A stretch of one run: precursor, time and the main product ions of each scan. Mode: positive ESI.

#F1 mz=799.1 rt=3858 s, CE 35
1. Peak: 405.8 / 6199
2. Peak: 701.6 / 4255
3. Peak: 713.5 / 4476
4. Peak: 739.7 / 6070
5. Peak: 745.5 / 5604
6. Peak: 746.5 / 3727
7. Peak: 750.9 / 3698
8. Peak: 769.0 / 6058
9. Peak: 779.4 / 10000
10. Peak: 783.6 / 3901
11. Peak: 785.1 / 5345
12. Peak: 785.8 / 6753
13. Peak: 786.7 / 4260
14. Peak: 788.1 / 7961

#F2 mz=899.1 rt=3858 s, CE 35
1. Peak: 739.4 / 6517
2. Peak: 810.1 / 6274
3. Peak: 810.7 / 10000
4. Peak: 811.4 / 5852
5. Peak: 835.0 / 8109
6. Peak: 859.4 / 4694
7. Peak: 860.2 / 3972
8. Peak: 862.9 / 3488
9. Peak: 864.3 / 5512
10. Peak: 878.4 / 5243
11. Peak: 880.6 / 4783
12. Peak: 881.4 / 3987
13. Peak: 883.3 / 6607

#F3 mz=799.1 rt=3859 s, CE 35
1. Peak: 405.8 / 5444
2. Peak: 550.6 / 4712
3. Peak: 734.1 / 6620
4. Peak: 739.3 / 8119
5. Peak: 745.6 / 5364
6. Peak: 766.5 / 5420
7. Peak: 767.6 / 6086
8. Peak: 768.8 / 5007
9. Peak: 769.5 / 7627
10. Peak: 778.4 / 9223
11. Peak: 785.1 / 10000

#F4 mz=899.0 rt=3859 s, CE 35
1. Peak: 809.5 / 4752
2. Peak: 810.6 / 10000
3. Peak: 811.6 / 7907
4. Peak: 835.2 / 4204
5. Peak: 860.5 / 3536
6. Peak: 861.9 / 3638
7. Peak: 864.2 / 5198
8. Peak: 865.0 / 6647
9. Peak: 869.7 / 3093
10. Peak: 880.9 / 4831
11. Peak: 881.6 / 3032
12. Peak: 882.9 / 4038
13. Peak: 887.8 / 3052

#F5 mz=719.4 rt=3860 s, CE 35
1. Peak: 405.8 / 1121
2. Peak: 406.5 / 637
3. Peak: 521.8 / 757
4. Peak: 695.0 / 581
5. Peak: 695.8 / 630
6. Peak: 697.0 / 706
7. Peak: 702.3 / 722
8. Peak: 704.4 / 2101
9. Peak: 705.8 / 2598
10. Peak: 707.4 / 10000
11. Peak: 708.6 / 898
12. Peak: 709.4 / 5703
13. Peak: 710.5 / 687

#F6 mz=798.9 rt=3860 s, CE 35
1. Peak: 406.0 / 4329
2. Peak: 713.9 / 2914
3. Peak: 739.4 / 3019
4. Peak: 752.5 / 3366
5. Peak: 760.5 / 3007
6. Peak: 769.0 / 5118
7. Peak: 771.3 / 8759
8. Peak: 776.1 / 2911
9. Peak: 778.7 / 10000
10. Peak: 783.5 / 3644
11. Peak: 786.4 / 5641
12. Peak: 787.2 / 3729
13. Peak: 788.1 / 4010

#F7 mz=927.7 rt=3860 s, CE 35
1. Peak: 527.0 / 1583
2. Peak: 635.5 / 1376
3. Peak: 732.3 / 1490
4. Peak: 773.2 / 1361
5. Peak: 778.9 / 2253
6. Peak: 790.4 / 1558
7. Peak: 808.4 / 2717
8. Peak: 810.4 / 4792
9. Peak: 811.5 / 3403
10. Peak: 814.4 / 1573
11. Peak: 818.7 / 4316
12. Peak: 826.4 / 2042
13. Peak: 839.9 / 1672
14. Peak: 849.0 / 2766
15. Peak: 858.8 / 6982
16. Peak: 873.1 / 1991
17. Peak: 880.3 / 10000
18. Peak: 881.3 / 4126
19. Peak: 882.4 / 1692
20. Peak: 890.6 / 1406
21. Peak: 892.2 / 3618
22. Peak: 893.0 / 3303
23. Peak: 902.9 / 7075
24. Peak: 906.1 / 6245
25. Peak: 908.9 / 4324
26. Peak: 913.5 / 7461
27. Peak: 914.2 / 3274
28. Peak: 917.0 / 1403

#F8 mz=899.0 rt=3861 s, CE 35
1. Peak: 769.1 / 2478
2. Peak: 810.6 / 10000
3. Peak: 811.6 / 3278
4. Peak: 835.2 / 2522
5. Peak: 861.9 / 2897
6. Peak: 864.5 / 3218
7. Peak: 869.3 / 2024
8. Peak: 870.1 / 1907
9. Peak: 874.8 / 2878
10. Peak: 880.8 / 4431
11. Peak: 881.5 / 5751
12. Peak: 882.6 / 3053
13. Peak: 883.6 / 3517

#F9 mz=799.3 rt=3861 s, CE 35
1. Peak: 550.5 / 2733
2. Peak: 713.4 / 3059
3. Peak: 766.9 / 3517
4. Peak: 769.1 / 2978
5. Peak: 770.0 / 3561
6. Peak: 771.3 / 4233
7. Peak: 774.4 / 3509
8. Peak: 778.4 / 2533
9. Peak: 779.2 / 3867
10. Peak: 780.2 / 2517
11. Peak: 781.7 / 6715
12. Peak: 783.5 / 3270
13. Peak: 785.0 / 10000
14. Peak: 786.3 / 4337
15. Peak: 788.5 / 3587

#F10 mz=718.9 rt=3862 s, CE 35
1. Peak: 405.9 / 1406
2. Peak: 526.5 / 836
3. Peak: 550.5 / 1479
4. Peak: 653.7 / 820
5. Peak: 679.1 / 841
6. Peak: 694.5 / 1168
7. Peak: 696.7 / 1539
8. Peak: 698.2 / 795
9. Peak: 704.5 / 1359
10. Peak: 705.4 / 4448
11. Peak: 706.7 / 3420
12. Peak: 707.5 / 10000
13. Peak: 709.3 / 9526

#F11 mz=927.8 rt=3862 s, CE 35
1. Peak: 554.7 / 2379
2. Peak: 778.1 / 3352
3. Peak: 779.1 / 3386
4. Peak: 790.1 / 3252
5. Peak: 791.1 / 3921
6. Peak: 805.3 / 3552
7. Peak: 810.6 / 7510
8. Peak: 811.6 / 3989
9. Peak: 815.3 / 2520
10. Peak: 818.8 / 7075
11. Peak: 819.8 / 5361
12. Peak: 848.0 / 6655
13. Peak: 874.4 / 2952
14. Peak: 879.7 / 2874
15. Peak: 880.4 / 7036
16. Peak: 881.9 / 4839
17. Peak: 882.9 / 5332
18. Peak: 884.6 / 2269
19. Peak: 890.6 / 2651
20. Peak: 897.6 / 2285
21. Peak: 901.0 / 2357
22. Peak: 902.8 / 8125
23. Peak: 903.6 / 2732
24. Peak: 908.5 / 10000
25. Peak: 909.4 / 6191
26. Peak: 910.4 / 2998
27. Peak: 911.5 / 3164
28. Peak: 914.3 / 5127

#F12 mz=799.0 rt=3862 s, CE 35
1. Peak: 405.9 / 7261
2. Peak: 643.5 / 4766
3. Peak: 767.1 / 5237
4. Peak: 771.3 / 4957
5. Peak: 777.2 / 5633
6. Peak: 779.5 / 10000
7. Peak: 782.0 / 4415
8. Peak: 783.3 / 6420
9. Peak: 784.9 / 5618
10. Peak: 786.6 / 5536
11. Peak: 788.0 / 9459

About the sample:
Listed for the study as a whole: food metagenome, blank sample
Acquired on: LTQ-FT (Thermo Fisher Scientific)
Sample: food: Cheese (Parmesan); organism: food metagenome
Dataset: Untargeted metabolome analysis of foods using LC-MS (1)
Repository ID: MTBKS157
